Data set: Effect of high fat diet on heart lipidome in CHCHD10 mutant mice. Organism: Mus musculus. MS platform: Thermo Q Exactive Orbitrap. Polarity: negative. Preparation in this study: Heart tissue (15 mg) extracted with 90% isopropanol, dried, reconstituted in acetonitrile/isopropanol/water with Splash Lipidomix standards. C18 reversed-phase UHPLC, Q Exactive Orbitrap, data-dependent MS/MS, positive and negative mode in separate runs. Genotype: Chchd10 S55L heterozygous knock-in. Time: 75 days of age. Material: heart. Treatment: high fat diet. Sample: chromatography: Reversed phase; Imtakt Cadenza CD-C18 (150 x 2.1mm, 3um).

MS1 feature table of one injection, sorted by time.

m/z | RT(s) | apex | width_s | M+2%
961.6592 | 1305 | 2.2e5 | 15 | -
985.6372 | 1305 | 1.0e5 | 17 | 49
1011.6394 | 1305 | 8.8e4 | 12 | -
1029.6475 | 1305 | 8.2e4 | 14 | -
1463.9606 | 1305 | 7.9e4 | 19 | -
826.5953 | 1305 | 6.5e4 | 11 | -
740.6435 | 1305 | 5.7e4 | 7 | -
1053.6272 | 1305 | 4.3e4 | 7 | -
914.6883 | 1306 | 2.7e5 | 11 | -
727.6219 | 1308 | 5.4e5 | 10 | 12
872.6848 | 1308 | 2.1e5 | 10 | -
700.6027 | 1308 | 1.8e5 | 10 | -
778.6231 | 1308 | 7.1e4 | 10 | -
710.6320 | 1309 | 5.2e5 | 10 | 12
1057.7495 | 1309 | 9.6e4 | 10 | -
765.6264 | 1311 | 5.6e5 | 11 | 14
784.6235 | 1311 | 1.5e5 | 13 | 13
793.6472 | 1311 | 7.6e4 | 12 | -
1052.7698 | 1311 | 5.6e4 | 14 | -
834.6184 | 1311 | 4.5e4 | 8 | -
854.6381 | 1311 | 4.4e4 | 11 | -
791.6420 | 1312 | 5.0e5 | 13 | -
701.6061 | 1312 | 4.9e5 | 11 | 13
800.6193 | 1312 | 3.5e5 | 10 | 12
640.5898 | 1312 | 2.2e5 | 10 | -
657.5809 | 1312 | 1.9e5 | 8 | -
774.6025 | 1312 | 6.1e4 | 8 | -
828.6222 | 1312 | 4.9e4 | 8 | -
1083.7648 | 1312 | 4.8e4 | 12 | 52
684.6160 | 1313 | 4.5e5 | 10 | 12
850.6346 | 1313 | 2.7e5 | 8 | 16
771.6401 | 1313 | 1.5e5 | 10 | -
674.5873 | 1313 | 1.4e5 | 10 | 39
699.5894 | 1313 | 5.9e4 | 8 | -
953.7695 | 1313 | 5.9e4 | 8 | -
752.6050 | 1313 | 5.3e4 | 11 | -
984.7440 | 1314 | 4.9e4 | 8 | -
642.5609 | 1316 | 5.6e5 | 8 | 34
792.6455 | 1316 | 2.7e5 | 13 | -
704.6215 | 1316 | 1.4e5 | 10 | -
